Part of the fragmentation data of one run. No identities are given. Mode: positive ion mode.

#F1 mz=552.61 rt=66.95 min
534.6239 | 999; 285.3196 | 732; 284.2979 | 597; 300.3326 | 459; 296.3236 | 442; 535.6075 | 352; 314.3189 | 340; 286.3173 | 235; 533.6027 | 200; 272.3306 | 166; 496.3920 | 129; 301.3174 | 85

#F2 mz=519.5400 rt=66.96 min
501.5584 | 999; 502.5466 | 201; 123.1491 | 161; 337.3765 | 155; 393.4425 | 155; 365.4118 | 150; 165.1752 | 148; 351.4148 | 136; 323.3834 | 133; 421.4756 | 130; 309.3427 | 128; 379.4039 | 126; 449.4872 | 109; 137.1125 | 107; 407.4690 | 106; 151.1558 | 105; 484.6706 | 101; 109.1033 | 94

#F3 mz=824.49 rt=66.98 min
184.0728 | 999; 124.9992 | 40; 185.0757 | 28; 109.1010 | 27

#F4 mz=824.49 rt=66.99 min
579.5724 | 999; 806.8336 | 918; 184.0934 | 589; 805.8847 | 420; 551.4742 | 385; 639.6915 | 201; 523.5029 | 184; 765.6069 | 163; 495.4385 | 156; 807.7886 | 141; 766.8372 | 138; 683.6133 | 114; 565.6592 | 93; 788.7070 | 92; 550.7256 | 88; 477.5688 | 87; 789.6783 | 87; 607.5886 | 85

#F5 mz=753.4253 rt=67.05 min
379.3563 | 999; 696.6224 | 604; 735.7897 | 534; 361.3589 | 371; 697.6156 | 365; 736.4755 | 324; 734.8167 | 190; 340.0109 | 175; 695.6745 | 90; 717.8853 | 60; 392.2908 | 56; 393.3032 | 42; 364.3118 | 34; 655.7126 | 34; 679.6353 | 29; 365.3163 | 25; 390.4157 | 24; 694.6703 | 24

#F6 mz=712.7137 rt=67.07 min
656.5775 | 999; 694.7052 | 343; 655.6505 | 148; 695.6484 | 122; 523.4564 | 84; 654.7443 | 83; 413.3776 | 79; 611.7772 | 77; 412.4486 | 76; 677.6836 | 70; 600.5155 | 66; 629.6479 | 63; 411.4062 | 59; 586.5650 | 55; 494.4431 | 45; 495.4321 | 43; 522.4465 | 42; 657.7082 | 41

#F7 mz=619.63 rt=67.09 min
601.7023 | 999; 583.6696 | 229; 600.8182 | 125; 561.6133 | 51; 543.6293 | 39; 191.1948 | 38; 563.5967 | 36; 577.6980 | 28; 559.6180 | 27; 602.7426 | 27; 352.3820 | 24; 296.3079 | 24; 545.6966 | 22; 587.7109 | 21; 592.7489 | 21; 437.4836 | 21; 151.1384 | 20

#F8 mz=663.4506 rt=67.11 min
607.4228 | 999; 551.3672 | 155; 645.7398 | 58; 608.1777 | 26; 644.7632 | 22

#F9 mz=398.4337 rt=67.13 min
398.4347 | 999; 310.3462 | 649; 328.3566 | 499; 338.3772 | 74; 311.3540 | 62; 312.3616 | 51; 354.4085 | 22; 356.3884 | 14; 296.3305 | 14

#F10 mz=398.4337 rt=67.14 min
398.4365 | 999; 311.3692 | 673; 328.3968 | 623; 312.3769 | 48; 354.4265 | 41; 296.3601 | 23; 329.0387 | 15

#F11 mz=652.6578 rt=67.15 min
634.7140 | 999; 635.6626 | 36; 284.2809 | 22

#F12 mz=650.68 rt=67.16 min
632.7064 | 999; 633.6754 | 356; 618.6689 | 133; 323.3925 | 78; 295.3027 | 64; 604.6953 | 60; 352.4122 | 49; 366.3883 | 47; 338.3682 | 46; 324.3702 | 42; 590.7021 | 41

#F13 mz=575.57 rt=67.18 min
557.6160 | 999; 517.5999 | 302; 155.0917 | 232; 491.5868 | 143; 539.6046 | 125; 533.5261 | 96; 556.6453 | 90; 449.4539 | 89; 237.2353 | 88; 265.2835 | 85; 137.1125 | 74; 519.5454 | 64; 395.4030 | 63; 437.5279 | 61; 407.4213 | 60; 365.4447 | 59; 323.2593 | 52; 311.3196 | 51

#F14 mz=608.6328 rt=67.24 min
590.7143 | 999; 591.6320 | 474; 562.6384 | 223; 552.4137 | 149; 323.3257 | 134; 573.6316 | 125; 253.2831 | 108; 352.4328 | 94; 284.2938 | 90; 341.4003 | 89; 296.3387 | 84; 589.7005 | 75; 342.3734 | 73; 340.3769 | 72; 267.2563 | 70; 285.3157 | 69; 309.2946 | 64; 356.3927 | 62

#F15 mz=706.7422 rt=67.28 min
689.7804 | 999; 688.8132 | 973; 184.1810 | 94; 671.7016 | 91; 648.7376 | 86; 670.7521 | 77; 646.7913 | 63; 643.8123 | 52; 660.7833 | 42; 661.7416 | 38; 423.3516 | 33; 606.7809 | 32; 674.7908 | 31; 650.7296 | 29; 352.4354 | 29; 479.4926 | 28; 678.9310 | 26; 645.7488 | 25

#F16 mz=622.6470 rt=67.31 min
622.6483 | 999; 604.6378 | 585; 312.3254 | 202; 298.3097 | 172; 280.2991 | 64; 267.2676 | 59; 354.3725 | 52; 368.3878 | 48; 323.3304 | 47; 294.3147 | 46; 265.2519 | 29; 352.3579 | 24; 284.2942 | 23; 98.0959 | 21; 112.1118 | 20; 336.3615 | 17; 350.3778 | 15; 123.1166 | 15

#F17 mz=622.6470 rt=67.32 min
604.6997 | 999; 587.6292 | 398; 298.3099 | 210; 605.6383 | 202; 312.3568 | 175; 354.4000 | 84; 368.4080 | 58; 323.3254 | 45; 569.6126 | 42; 294.3023 | 37; 267.3016 | 35; 280.3489 | 24

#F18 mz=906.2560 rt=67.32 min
184.0730 | 999; 355.0693 | 426; 341.0170 | 356; 221.0839 | 310; 359.0277 | 298; 149.0445 | 223; 281.0504 | 219; 299.0610 | 179; 225.0425 | 168; 285.0090 | 128; 429.0874 | 112; 239.0944 | 105; 400.9837 | 83; 415.0357 | 83; 266.9984 | 65; 147.0652 | 52; 207.0319 | 49; 124.9994 | 42

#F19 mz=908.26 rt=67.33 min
184.0730 | 999; 221.0839 | 246; 355.0694 | 245; 341.0170 | 194; 149.0446 | 184; 359.0275 | 166; 281.0505 | 144; 357.0668 | 137; 225.0428 | 122; 356.0700 | 121; 343.0148 | 110; 299.0612 | 102; 342.0177 | 92; 285.0091 | 86; 361.0257 | 82; 185.0764 | 82; 239.0944 | 81; 360.0281 | 71

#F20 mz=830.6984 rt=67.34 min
184.0472 | 999; 689.6534 | 122; 812.9426 | 101; 811.9406 | 29; 770.7781 | 24; 592.5633 | 22

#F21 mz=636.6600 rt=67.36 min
618.6904 | 999; 619.6425 | 370; 340.3560 | 223; 601.6533 | 170; 352.4035 | 122; 590.6754 | 88; 297.2706 | 75; 478.5819 | 67; 296.3440 | 66; 281.2481 | 60; 370.3606 | 51; 337.3820 | 48; 576.6346 | 46; 600.6557 | 40; 583.6976 | 40; 324.3870 | 40; 606.6929 | 38; 354.4251 | 35

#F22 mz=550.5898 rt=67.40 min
532.6245 | 999; 533.6060 | 311; 296.3651 | 253; 294.3170 | 222

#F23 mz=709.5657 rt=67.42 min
653.5045 | 999; 597.4415 | 251; 709.5674 | 102; 541.3790 | 22

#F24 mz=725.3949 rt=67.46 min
707.7429 | 999; 351.3941 | 985; 669.5945 | 599; 708.4780 | 582; 706.7996 | 494; 333.3690 | 228; 667.7552 | 226; 340.0867 | 214; 623.7029 | 144; 668.7427 | 104; 524.7273 | 97; 697.7849 | 92; 364.4155 | 80; 627.7000 | 80; 613.6182 | 79; 689.7618 | 67; 254.0042 | 66; 453.4399 | 65

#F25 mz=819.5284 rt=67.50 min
463.4384 | 999; 445.4954 | 566; 321.9873 | 177; 802.6302 | 162; 801.8820 | 142; 800.9565 | 90; 184.0778 | 75; 634.6741 | 36; 255.1544 | 27; 763.6755 | 26; 678.8258 | 26; 761.8698 | 22; 333.3525 | 20

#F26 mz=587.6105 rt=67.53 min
569.6266 | 999; 191.1905 | 134; 167.1191 | 102; 529.6975 | 90; 551.6809 | 62; 233.2953 | 48; 531.6603 | 43; 149.1462 | 39; 177.1531 | 36; 123.1373 | 36; 570.4941 | 36; 151.1922 | 33; 163.1897 | 30; 135.1032 | 30; 517.5778 | 28; 137.1525 | 27; 543.7126 | 24; 205.2628 | 23

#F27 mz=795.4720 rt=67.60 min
421.4286 | 999; 403.4821 | 482; 777.8386 | 294; 778.6465 | 212; 340.0144 | 164; 739.7207 | 150; 776.9082 | 81; 738.7577 | 40; 737.9523 | 27; 654.7939 | 23; 184.1097 | 22; 759.8292 | 21; 711.7901 | 20

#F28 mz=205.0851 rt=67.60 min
135.1164 | 999; 149.1322 | 845; 121.1006 | 694; 135.0796 | 600; 109.1005 | 553; 162.0675 | 431; 149.0597 | 423; 186.8530 | 376

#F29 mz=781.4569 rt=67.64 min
407.4219 | 999; 389.3943 | 402; 764.5022 | 267; 763.8515 | 240; 725.6349 | 214; 339.9811 | 166; 763.0199 | 151; 746.7129 | 34; 745.9284 | 29; 406.1458 | 27; 723.9691 | 26; 724.7549 | 25

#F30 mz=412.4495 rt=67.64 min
300.3253 | 999; 412.4505 | 816; 282.3149 | 670; 284.3306 | 314; 283.3226 | 98; 368.4240 | 38

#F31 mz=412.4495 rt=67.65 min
300.3492 | 999; 283.3315 | 507; 368.4370 | 62

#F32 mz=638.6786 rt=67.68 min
620.6614 | 999; 621.6606 | 521; 603.6681 | 191; 563.6044 | 115; 583.5352 | 107; 602.6649 | 87; 592.6740 | 83; 577.6282 | 74; 585.7223 | 71; 582.4088 | 62; 562.6747 | 56; 559.6982 | 44; 576.6555 | 30; 296.1921 | 29; 578.5804 | 28; 541.5795 | 28; 564.6287 | 26; 604.7037 | 25

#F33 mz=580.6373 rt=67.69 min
562.7093 | 999; 300.3693 | 721; 356.4340 | 537; 563.6638 | 503; 314.3325 | 406; 324.3936 | 242; 519.5881 | 211; 296.3555 | 209; 561.6592 | 158; 352.4345 | 113; 545.5870 | 103; 552.6272 | 91; 282.3221 | 82; 357.4247 | 69

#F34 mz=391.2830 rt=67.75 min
149.0131 | 999; 279.1887 | 980; 113.0971 | 303; 167.0188 | 230; 261.1178 | 171; 71.0906 | 142; 373.3953 | 61; 277.9958 | 23

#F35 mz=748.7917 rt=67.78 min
731.7135 | 999; 730.7216 | 676; 184.0249 | 169; 713.8126 | 155; 712.7941 | 96; 701.8797 | 82; 692.6844 | 79; 690.7518 | 67; 688.7224 | 45; 702.7552 | 41; 685.9964 | 39; 449.4155 | 38; 364.3357 | 36; 732.3525 | 30; 385.3569 | 30; 607.6406 | 29; 482.5614 | 28; 670.8324 | 28

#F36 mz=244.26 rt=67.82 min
226.2227 | 999; 244.2577 | 757; 227.2120 | 137; 185.1266 | 79; 186.0101 | 50; 184.1380 | 47; 144.0821 | 31; 198.2305 | 28; 209.1963 | 27; 173.0111 | 26; 167.1427 | 21

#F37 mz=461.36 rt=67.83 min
289.1090 | 999; 303.1429 | 874; 141.1090 | 790; 155.1456 | 607; 99.0905 | 454; 307.1698 | 415; 443.4328 | 340; 321.2420 | 282; 148.9756 | 163; 113.1554 | 82; 405.4290 | 52; 191.1732 | 36; 444.3019 | 35; 425.5139 | 32; 293.3159 | 32; 167.1150 | 30; 329.3491 | 22; 387.4034 | 22

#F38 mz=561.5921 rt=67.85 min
543.6066 | 999; 339.3814 | 704; 223.1241 | 196; 205.1366 | 156; 137.0217 | 129; 542.8533 | 117; 224.1264 | 117; 206.1012 | 107; 123.0980 | 97; 165.1867 | 88; 544.6315 | 86; 525.5181 | 84; 503.5506 | 81; 151.1817 | 80; 439.4671 | 79; 393.4305 | 64; 193.1813 | 62; 477.5584 | 59

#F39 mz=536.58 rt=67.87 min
518.7403 | 999; 298.3023 | 738; 270.2834 | 516; 326.3516 | 450; 519.6696 | 291; 282.2870 | 214; 492.5987 | 203; 503.0101 | 163; 308.3354 | 115; 254.2716 | 103; 338.4082 | 68; 281.1077 | 63; 500.5908 | 59; 370.3667 | 50; 368.4258 | 46

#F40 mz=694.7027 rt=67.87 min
396.3824 | 999; 103.0385 | 458; 338.3130 | 341; 424.3774 | 298; 337.3095 | 292; 442.3879 | 268; 676.6545 | 255; 339.3200 | 95; 352.3929 | 70; 300.3252 | 65; 406.3669 | 65; 340.3565 | 64; 354.3720 | 44; 356.3883 | 37; 109.1008 | 33; 378.3732 | 29; 123.1163 | 24; 296.3298 | 23

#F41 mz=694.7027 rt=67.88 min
676.7010 | 999; 396.4040 | 477; 424.4094 | 313; 677.7102 | 246; 631.6884 | 176; 338.3541 | 125; 337.3210 | 108; 397.3333 | 77; 659.7173 | 66; 339.3714 | 53; 425.4255 | 47; 442.4108 | 44; 658.7145 | 39; 660.7682 | 37; 354.3775 | 32; 406.4203 | 32; 369.1889 | 26; 355.3939 | 26

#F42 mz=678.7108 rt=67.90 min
678.7114 | 999; 352.3933 | 31; 366.3728 | 28; 660.7017 | 24; 661.7042 | 15; 662.7182 | 10; 367.3762 | 7; 353.3964 | 7; 356.3885 | 5

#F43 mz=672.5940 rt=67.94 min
284.3254 | 999; 420.3556 | 378; 402.2677 | 97; 654.7305 | 58; 149.9842 | 49; 655.6501 | 34; 419.7347 | 21

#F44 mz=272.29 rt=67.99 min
272.2923 | 999; 255.2081 | 127; 212.1515 | 33; 226.2556 | 19; 215.0710 | 16; 210.1485 | 14; 111.1332 | 14; 166.2094 | 14; 216.2407 | 13; 97.1098 | 13; 208.1828 | 10; 141.1383 | 8; 148.1182 | 8; 160.1409 | 6; 159.0820 | 6; 154.0251 | 6; 179.1777 | 5; 135.1174 | 5

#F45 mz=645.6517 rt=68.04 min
645.6428 | 999; 109.1008 | 489; 123.1165 | 446; 137.1322 | 389; 95.0850 | 320; 97.1007 | 252; 111.1164 | 235; 151.1478 | 215; 165.1634 | 152; 183.1376 | 132; 155.1064 | 128; 627.6443 | 124; 125.1322 | 117; 113.0592 | 113; 137.0958 | 91; 179.1792 | 85; 121.1007 | 81; 149.1321 | 79

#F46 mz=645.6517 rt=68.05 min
627.7010 | 999; 609.7626 | 117; 561.6532 | 112; 519.6113 | 95; 505.5031 | 90; 463.4749 | 82; 477.5297 | 81; 449.4572 | 78; 435.4153 | 77; 589.6143 | 71; 491.5742 | 70; 393.4182 | 69; 587.6304 | 68; 547.5580 | 67; 533.5558 | 66; 421.4233 | 65; 379.3347 | 63; 575.5670 | 57

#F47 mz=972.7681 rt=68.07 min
467.3549 | 999; 439.3715 | 383; 483.3597 | 257; 609.5188 | 240; 383.2753 | 217; 814.6759 | 215; 437.3648 | 168; 637.6334 | 143; 796.6450 | 139; 355.2595 | 134; 495.3244 | 130; 399.1679 | 128; 353.1905 | 126; 770.6058 | 119; 465.3764 | 119; 830.6662 | 110; 938.9023 | 101; 954.9221 | 97

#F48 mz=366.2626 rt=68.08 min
348.4177 | 999; 349.3870 | 831; 311.2150 | 687; 212.2416 | 323; 309.1324 | 302; 339.3402 | 301; 254.3159 | 236; 255.2163 | 220; 282.3404 | 220; 324.2689 | 220; 240.2087 | 216; 310.3009 | 214; 320.3793 | 210; 123.1620 | 207; 306.2389 | 199; 331.2744 | 159; 88.1140 | 157; 304.3613 | 146

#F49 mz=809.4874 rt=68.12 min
435.4381 | 999; 417.4696 | 452; 339.9991 | 135; 792.5887 | 116; 791.9566 | 109; 753.6532 | 42; 790.8530 | 40

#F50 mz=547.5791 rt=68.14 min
529.5981 | 999; 530.6219 | 441; 435.4322 | 137; 306.3381 | 135; 421.4926 | 126; 193.1512 | 125; 393.4059 | 107; 123.0826 | 103; 323.2698 | 102; 307.3217 | 94; 137.0599 | 93; 351.3991 | 85; 449.5475 | 83; 179.2240 | 82; 296.3466 | 79; 309.3393 | 77; 265.2449 | 75; 295.1893 | 70

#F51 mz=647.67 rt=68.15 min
647.6643 | 999; 109.1008 | 458; 123.1165 | 301; 149.1322 | 281; 629.6574 | 234; 97.1007 | 215; 151.1478 | 213; 111.1164 | 193; 95.0851 | 185; 137.1323 | 179; 125.0957 | 159; 191.1792 | 130; 125.1320 | 115; 121.1009 | 103; 155.1174 | 97; 107.0851 | 78; 165.1637 | 75; 135.1167 | 72

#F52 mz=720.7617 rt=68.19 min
703.7784 | 999; 702.8453 | 834; 685.7903 | 182; 184.0856 | 159; 590.7323 | 111; 620.7269 | 109; 665.7111 | 104; 595.3279 | 104; 662.8050 | 95; 684.8290 | 83; 648.8539 | 74; 664.7592 | 53; 621.7305 | 44; 688.8049 | 41; 660.7781 | 41; 701.6700 | 41; 619.7968 | 41; 686.8466 | 40

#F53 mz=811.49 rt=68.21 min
435.4335 | 999; 437.4465 | 965; 436.4915 | 552; 794.3556 | 501; 417.4230 | 450; 340.1097 | 132; 341.0513 | 104; 342.1090 | 68; 793.0477 | 47; 795.0615 | 42; 737.8383 | 36; 252.3114 | 31; 754.6635 | 31; 195.2436 | 30; 739.0332 | 29; 222.9113 | 29; 677.9462 | 23; 209.0557 | 21

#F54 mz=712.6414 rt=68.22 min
495.4571 | 999; 467.4262 | 897; 439.4050 | 484; 523.5093 | 58; 496.0914 | 26; 694.7679 | 21

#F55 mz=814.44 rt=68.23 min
814.4319 | 999; 795.8427 | 263; 797.7314 | 212; 796.8143 | 199; 629.6134 | 127; 184.0162 | 106; 521.4796 | 102; 543.4974 | 84; 547.5699 | 59; 569.4670 | 51; 476.3809 | 39; 779.7084 | 34; 777.9092 | 22; 392.3418 | 21; 753.8234 | 20; 436.4861 | 19; 502.4534 | 16; 757.8512 | 16

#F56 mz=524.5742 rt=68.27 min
506.6771 | 999; 507.6960 | 327

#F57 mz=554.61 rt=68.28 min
554.6136 | 999; 297.3344 | 379; 296.3310 | 278; 535.6004 | 183; 536.6042 | 58; 298.3376 | 54; 301.3289 | 39; 300.3257 | 32; 283.3189 | 15

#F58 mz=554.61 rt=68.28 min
536.1866 | 999; 297.9190 | 362; 296.8174 | 229; 535.5313 | 133

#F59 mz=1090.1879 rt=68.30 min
538.5911 | 999; 552.6068 | 990; 553.6100 | 843; 539.5942 | 792; 296.3306 | 94; 282.3149 | 36; 297.3343 | 30

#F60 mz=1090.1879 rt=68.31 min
538.7895 | 999; 552.7241 | 986; 553.5114 | 233; 539.5687 | 225

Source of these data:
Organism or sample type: Homo sapiens
MS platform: LTQ Orbitrap Velos
Study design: Primary human microvascular endothelial cells were infected with icMERS-CoV or mock-treated, and lipids were profiled over a 0 to 48 h time course. The design compares infected cells with time-matched mock controls to capture the host lipidome response.
Run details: material: primary human microvascular endothelial cells; extract: MPLEx chloroform phase (lipids); time: 48 h; method: lipidomics, positive mode, HSS T3 column, LTQ Orbitrap Velos; treatment: icMERS-CoV infection
Study: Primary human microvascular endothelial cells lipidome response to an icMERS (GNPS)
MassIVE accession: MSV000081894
